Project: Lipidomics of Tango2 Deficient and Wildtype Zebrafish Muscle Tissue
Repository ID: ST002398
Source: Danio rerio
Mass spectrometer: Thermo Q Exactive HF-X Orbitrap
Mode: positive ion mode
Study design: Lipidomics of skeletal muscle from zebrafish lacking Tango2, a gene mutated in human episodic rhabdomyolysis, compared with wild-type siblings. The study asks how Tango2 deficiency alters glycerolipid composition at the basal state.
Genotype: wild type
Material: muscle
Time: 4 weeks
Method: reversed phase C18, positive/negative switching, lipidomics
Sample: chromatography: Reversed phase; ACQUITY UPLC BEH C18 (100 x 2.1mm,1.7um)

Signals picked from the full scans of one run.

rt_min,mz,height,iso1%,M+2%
13.05,855.6476,9.7e6,61,-
13.05,658.6114,7.1e6,-,-
13.05,906.7188,2.8e6,-,-
13.07,543.4411,4.7e7,37,-
13.07,843.6477,2.7e7,52,-
13.07,969.6957,1.7e7,71,27
13.07,947.7121,1.7e7,-,-
13.07,669.4878,1.6e7,47,-
13.07,633.5824,1.2e7,43,-
13.07,607.5654,9.4e6,51,-
13.07,985.6695,8.5e6,-,-
13.07,668.6181,7.7e6,41,-
13.07,563.4098,7.5e6,-,-
13.07,555.4409,7.1e6,44,-
13.07,894.7216,6.7e6,-,-
13.07,1076.8055,6.3e6,64,-
13.07,890.7740,5.8e6,-,-
13.07,871.6229,4.5e6,-,-
13.07,395.3521,4.4e6,-,-
13.07,341.3049,3.6e6,-,-
13.07,523.4724,3.5e6,-,-
13.07,563.4670,3.1e6,-,-
13.09,924.7417,5.0e7,61,13
13.09,862.7474,1.9e7,-,-
13.09,859.6214,1.0e7,71,-
13.09,731.7642,1.0e7,42,-
13.09,808.7028,1.0e7,65,-
13.09,1019.7112,8.0e6,-,-
13.09,549.4883,7.1e6,33,-
13.09,774.6610,6.9e6,-,-
13.09,836.7296,6.2e6,67,-
13.09,617.4569,6.0e6,-,-
13.09,997.7255,6.0e6,-,-
13.09,481.1465,2.8e6,-,-
13.12,682.6723,3.3e7,49,15
13.12,1102.8220,2.3e7,70,23
13.12,664.6595,1.4e7,52,-
13.12,751.6242,1.2e7,-,-
13.12,881.7592,9.2e6,59,-
13.12,757.6106,6.1e6,-,-
13.12,910.7267,5.8e6,-,-
13.12,853.6910,5.8e6,-,-
13.12,735.6272,5.7e6,-,-
13.12,684.6145,5.5e6,-,-
13.12,1722.4701,5.4e6,-,-
13.12,733.6141,5.2e6,-,-
13.12,349.2734,4.1e6,-,-
13.12,1350.3741,3.6e6,-,-
13.14,914.7798,6.1e7,69,25
13.14,615.4987,2.1e7,47,-
13.14,1278.3546,4.7e6,-,-
13.14,829.6723,4.1e6,-,-
13.14,955.8080,2.8e6,-,-
13.16,946.7490,3.6e7,64,-
13.16,879.7038,3.6e7,59,24
13.16,855.6859,3.5e7,70,-
13.16,932.7653,2.2e7,62,-
13.16,931.7486,2.2e7,-,-
13.16,613.4829,2.0e7,-,-
13.16,920.3080,1.1e7,78,70
13.16,950.7483,1.0e7,75,-
13.16,791.6178,9.5e6,61,-
13.16,521.4355,9.2e6,-,-
13.16,803.6174,8.4e6,-,-
13.16,1753.3976,8.0e6,60,-
13.16,576.5073,7.7e6,-,-
13.16,1769.3733,7.3e6,-,-
13.16,973.8023,7.3e6,-,-
13.16,972.8007,6.7e6,-,-
13.16,1764.4141,6.6e6,-,-
13.16,763.5876,5.6e6,-,-
13.16,883.8837,5.2e6,-,-
13.16,777.6015,4.8e6,-,-
13.16,751.5854,4.2e6,-,-
13.16,901.7693,4.1e6,-,-
13.16,929.7892,3.3e6,-,-
13.18,821.6658,3.9e7,63,-
13.18,869.7485,3.2e7,49,37
13.18,938.7815,1.4e7,60,-
13.18,904.7324,1.4e7,-,-
13.18,974.8133,9.3e6,66,-
13.18,1352.3735,5.7e6,-,-
13.18,279.0934,4.1e6,-,-
13.18,627.5342,3.0e6,-,-
13.21,645.4874,6.2e7,50,-
13.21,923.7111,5.1e7,63,-
13.21,841.6995,1.3e7,-,-
13.21,961.6708,1.2e7,86,-
13.21,937.7877,9.5e6,-,-
13.21,539.4099,4.8e6,-,-
13.21,1647.4518,3.5e6,-,-
13.21,619.5274,3.4e6,-,-
13.23,945.6962,3.0e7,66,-
13.23,800.6765,2.4e7,63,-
13.23,531.4409,1.9e7,38,-
13.23,676.6612,1.7e7,53,-
13.23,809.6666,1.5e7,70,-
13.23,1055.2989,1.3e7,104,64
13.23,973.7265,1.2e7,-,-
13.23,995.7073,1.0e7,86,-
